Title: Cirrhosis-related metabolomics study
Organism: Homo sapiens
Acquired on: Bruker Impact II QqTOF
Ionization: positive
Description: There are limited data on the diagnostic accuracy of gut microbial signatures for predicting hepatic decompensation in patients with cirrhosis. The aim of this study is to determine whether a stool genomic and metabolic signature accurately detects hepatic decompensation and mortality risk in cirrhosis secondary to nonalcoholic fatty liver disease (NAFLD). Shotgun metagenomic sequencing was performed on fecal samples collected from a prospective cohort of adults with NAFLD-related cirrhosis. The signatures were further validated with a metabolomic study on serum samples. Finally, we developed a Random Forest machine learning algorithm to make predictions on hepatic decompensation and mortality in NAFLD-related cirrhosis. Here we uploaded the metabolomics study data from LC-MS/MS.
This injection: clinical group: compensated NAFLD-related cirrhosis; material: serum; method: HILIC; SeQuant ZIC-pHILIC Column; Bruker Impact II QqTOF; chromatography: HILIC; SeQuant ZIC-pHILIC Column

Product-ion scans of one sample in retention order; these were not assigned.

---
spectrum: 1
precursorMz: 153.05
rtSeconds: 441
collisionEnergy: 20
mz: [110.04, 153.05]
intensity: [100, 76]

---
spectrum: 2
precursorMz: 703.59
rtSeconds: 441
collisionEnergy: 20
mz: [184.08, 703.58, 701.57, 185.08]
intensity: [100, 47, 12, 5]

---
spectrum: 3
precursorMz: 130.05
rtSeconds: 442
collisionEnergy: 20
mz: [84.05, 73.07]
intensity: [100, 36]

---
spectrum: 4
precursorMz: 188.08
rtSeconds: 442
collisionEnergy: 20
mz: [130.06, 84.05, 114.06, 146.07, 142.06, 68.05, 118.07]
intensity: [100, 97, 68, 63, 60, 43, 41]

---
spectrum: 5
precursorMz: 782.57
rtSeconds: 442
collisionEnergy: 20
mz: [184.08, 782.58]
intensity: [100, 82]

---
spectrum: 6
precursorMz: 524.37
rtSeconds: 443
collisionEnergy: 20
mz: [524.38, 184.08, 104.11, 522.36, 185.08, 506.37, 105.11, 504.35, 521.36, 86.10, 258.12]
intensity: [100, 77, 73, 59, 6, 5, 5, 3, 3, 3, 2]

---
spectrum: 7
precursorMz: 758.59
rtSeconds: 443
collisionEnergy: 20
mz: [758.58, 184.08, 185.08, 756.56]
intensity: [100, 82, 5, 4]

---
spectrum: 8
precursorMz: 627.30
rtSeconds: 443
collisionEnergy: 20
mz: [627.30, 305.12]
intensity: [100, 42]

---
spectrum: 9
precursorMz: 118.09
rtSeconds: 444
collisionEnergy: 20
mz: [118.09]
intensity: [100]

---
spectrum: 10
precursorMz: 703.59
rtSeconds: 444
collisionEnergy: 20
mz: [184.08, 703.58, 701.57, 185.08]
intensity: [100, 49, 11, 5]

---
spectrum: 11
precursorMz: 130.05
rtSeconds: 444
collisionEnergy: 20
mz: [84.05, 73.07, 130.06]
intensity: [100, 9, 7]

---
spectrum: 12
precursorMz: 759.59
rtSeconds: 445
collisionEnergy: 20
mz: [184.08, 759.58, 185.08]
intensity: [100, 51, 4]

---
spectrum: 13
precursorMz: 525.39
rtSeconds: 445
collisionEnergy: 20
mz: [184.08, 104.11, 525.38, 523.37, 522.36, 506.37, 185.08, 105.11, 507.37, 86.10, 258.12]
intensity: [100, 92, 60, 31, 15, 10, 8, 6, 4, 3, 3]

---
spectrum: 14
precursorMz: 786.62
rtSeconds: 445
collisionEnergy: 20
mz: [184.08, 786.61, 784.59, 783.58]
intensity: [100, 82, 58, 14]

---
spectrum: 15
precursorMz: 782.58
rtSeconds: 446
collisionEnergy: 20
mz: [184.08, 782.58, 780.56]
intensity: [100, 64, 10]

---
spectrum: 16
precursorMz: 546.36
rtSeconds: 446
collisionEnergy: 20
mz: [544.35, 546.36, 104.11, 184.08]
intensity: [100, 98, 86, 85]

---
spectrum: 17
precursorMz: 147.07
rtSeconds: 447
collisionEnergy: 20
mz: [84.05]
intensity: [100]

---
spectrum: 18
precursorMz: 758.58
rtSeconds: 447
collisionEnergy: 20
mz: [758.58, 184.08, 185.08, 756.56]
intensity: [100, 75, 5, 5]

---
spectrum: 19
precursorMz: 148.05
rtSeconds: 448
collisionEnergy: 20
mz: [84.05, 130.05]
intensity: [100, 67]

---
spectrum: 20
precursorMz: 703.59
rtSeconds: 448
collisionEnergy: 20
mz: [184.08, 703.59, 701.57, 185.08]
intensity: [100, 44, 11, 5]

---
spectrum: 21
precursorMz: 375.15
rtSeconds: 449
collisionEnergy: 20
mz: [182.09, 183.09, 108.05]
intensity: [100, 12, 9]

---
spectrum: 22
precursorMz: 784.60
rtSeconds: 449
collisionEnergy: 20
mz: [184.08, 784.59, 782.58, 185.08]
intensity: [100, 63, 48, 9]

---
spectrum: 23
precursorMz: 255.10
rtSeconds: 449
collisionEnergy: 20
mz: [255.10, 125.02, 152.03]
intensity: [100, 76, 74]

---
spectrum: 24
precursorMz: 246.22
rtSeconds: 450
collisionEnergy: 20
mz: [188.08, 146.07, 246.21, 144.09, 118.07, 189.08, 147.07, 170.07]
intensity: [100, 78, 30, 27, 22, 12, 11, 10]

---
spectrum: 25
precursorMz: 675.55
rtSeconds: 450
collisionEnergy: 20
mz: [184.08, 675.55]
intensity: [100, 48]

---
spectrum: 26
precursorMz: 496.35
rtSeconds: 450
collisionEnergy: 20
mz: [496.35, 184.08, 104.11, 478.34, 185.08, 86.10, 105.12, 494.33, 313.28, 258.12, 479.34, 125.01, 186.08]
intensity: [100, 65, 56, 6, 4, 4, 3, 3, 2, 2, 1, 1, 1]

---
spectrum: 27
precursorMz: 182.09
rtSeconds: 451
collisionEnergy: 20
mz: [108.05]
intensity: [100]

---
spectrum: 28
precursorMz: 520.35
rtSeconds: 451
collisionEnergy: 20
mz: [520.35, 184.08, 104.11, 502.34, 86.10, 185.08, 518.33, 105.12, 258.12, 504.35, 506.37]
intensity: [100, 85, 77, 5, 4, 4, 3, 3, 3, 2, 2]

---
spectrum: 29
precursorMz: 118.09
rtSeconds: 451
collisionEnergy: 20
mz: [118.09]
intensity: [100]

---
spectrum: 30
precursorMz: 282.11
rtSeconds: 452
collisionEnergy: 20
mz: [73.03, 282.11, 115.04]
intensity: [100, 75, 59]

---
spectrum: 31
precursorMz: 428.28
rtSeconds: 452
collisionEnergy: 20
mz: [313.28, 393.25, 155.02, 314.29, 394.25]
intensity: [100, 75, 57, 31, 19]

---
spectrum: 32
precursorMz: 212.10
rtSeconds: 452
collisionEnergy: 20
mz: [212.10]
intensity: [100]

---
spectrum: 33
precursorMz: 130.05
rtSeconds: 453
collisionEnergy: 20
mz: [84.05, 130.05, 85.05]
intensity: [100, 11, 5]

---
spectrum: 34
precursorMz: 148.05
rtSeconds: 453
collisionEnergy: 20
mz: [84.05, 130.05, 86.99, 85.02, 105.01, 131.02]
intensity: [100, 53, 27, 21, 18, 18]

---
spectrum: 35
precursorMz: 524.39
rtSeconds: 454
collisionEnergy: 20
mz: [524.38, 184.08, 104.11, 522.36, 506.37, 185.08, 105.11, 86.10, 258.12, 504.35, 521.35, 507.38, 186.08]
intensity: [100, 69, 64, 58, 6, 5, 5, 4, 3, 2, 2, 1, 1]

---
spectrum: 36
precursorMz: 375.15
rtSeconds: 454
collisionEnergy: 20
mz: [182.09, 108.05, 183.09, 358.12, 141.02]
intensity: [100, 8, 8, 4, 2]

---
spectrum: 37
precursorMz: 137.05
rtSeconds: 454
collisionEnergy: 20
mz: [137.05, 119.04, 110.04]
intensity: [100, 24, 20]

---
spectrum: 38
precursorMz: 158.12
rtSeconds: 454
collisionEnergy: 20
mz: [158.12, 70.07]
intensity: [100, 21]

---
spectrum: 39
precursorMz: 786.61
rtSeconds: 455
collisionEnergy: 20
mz: [184.08, 786.61, 784.60, 783.59, 185.08]
intensity: [100, 95, 61, 11, 7]

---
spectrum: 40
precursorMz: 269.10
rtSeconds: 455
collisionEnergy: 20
mz: [137.05, 138.05]
intensity: [100, 6]

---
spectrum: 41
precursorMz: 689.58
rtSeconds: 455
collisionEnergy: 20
mz: [184.08, 689.57]
intensity: [100, 53]

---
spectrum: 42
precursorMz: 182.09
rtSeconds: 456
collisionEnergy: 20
mz: [108.05]
intensity: [100]

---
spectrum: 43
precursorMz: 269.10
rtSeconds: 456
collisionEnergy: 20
mz: [137.05, 138.05, 133.05]
intensity: [100, 4, 1]

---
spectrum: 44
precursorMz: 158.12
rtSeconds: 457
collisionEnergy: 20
mz: [158.12, 70.07]
intensity: [100, 17]

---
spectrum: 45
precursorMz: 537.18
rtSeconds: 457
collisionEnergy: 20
mz: [137.05, 269.09, 138.05, 104.11]
intensity: [100, 24, 5, 3]

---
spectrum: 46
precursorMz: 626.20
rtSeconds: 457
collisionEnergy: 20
mz: [137.05, 269.09, 138.05]
intensity: [100, 32, 7]

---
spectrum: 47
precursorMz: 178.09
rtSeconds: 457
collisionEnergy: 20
mz: [178.09, 132.05]
intensity: [100, 10]

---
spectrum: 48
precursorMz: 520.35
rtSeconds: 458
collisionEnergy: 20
mz: [520.35, 184.08, 104.11, 105.11, 86.10, 502.34, 185.08, 504.35, 518.33, 258.12, 506.37, 125.01]
intensity: [100, 95, 89, 5, 4, 4, 4, 3, 3, 2, 2, 1]

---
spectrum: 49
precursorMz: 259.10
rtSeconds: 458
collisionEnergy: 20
mz: [130.05, 84.05, 131.06]
intensity: [100, 34, 6]

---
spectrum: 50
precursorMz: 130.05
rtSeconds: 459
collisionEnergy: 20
mz: [84.05, 130.06, 85.05, 73.07]
intensity: [100, 8, 6, 2]

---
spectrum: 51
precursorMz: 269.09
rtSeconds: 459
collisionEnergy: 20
mz: [137.05, 138.05]
intensity: [100, 6]

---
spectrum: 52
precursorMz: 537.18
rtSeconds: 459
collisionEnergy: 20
mz: [137.05, 269.09, 138.05, 270.10, 313.28]
intensity: [100, 22, 5, 3, 1]

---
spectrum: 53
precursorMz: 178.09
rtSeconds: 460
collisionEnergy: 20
mz: [178.09, 132.05, 134.10]
intensity: [100, 10, 8]

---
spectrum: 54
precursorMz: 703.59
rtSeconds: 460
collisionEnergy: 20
mz: [184.08, 703.58, 701.57, 185.08, 137.05]
intensity: [100, 50, 9, 6, 3]

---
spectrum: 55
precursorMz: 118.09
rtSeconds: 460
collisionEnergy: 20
mz: [118.09, 72.08, 70.07]
intensity: [100, 38, 30]

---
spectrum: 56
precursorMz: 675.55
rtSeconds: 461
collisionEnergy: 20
mz: [184.08, 675.55, 137.05, 185.08]
intensity: [100, 51, 9, 8]

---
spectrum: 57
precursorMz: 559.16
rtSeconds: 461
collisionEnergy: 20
mz: [291.08]
intensity: [100]

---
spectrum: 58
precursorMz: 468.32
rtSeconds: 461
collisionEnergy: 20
mz: [468.32, 184.08, 104.11]
intensity: [100, 84, 61]

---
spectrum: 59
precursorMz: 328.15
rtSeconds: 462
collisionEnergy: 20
mz: [166.09, 137.05, 120.09]
intensity: [100, 83, 60]

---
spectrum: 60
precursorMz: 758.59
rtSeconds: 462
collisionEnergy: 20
mz: [758.58, 184.08, 756.57, 185.08]
intensity: [100, 73, 4, 4]
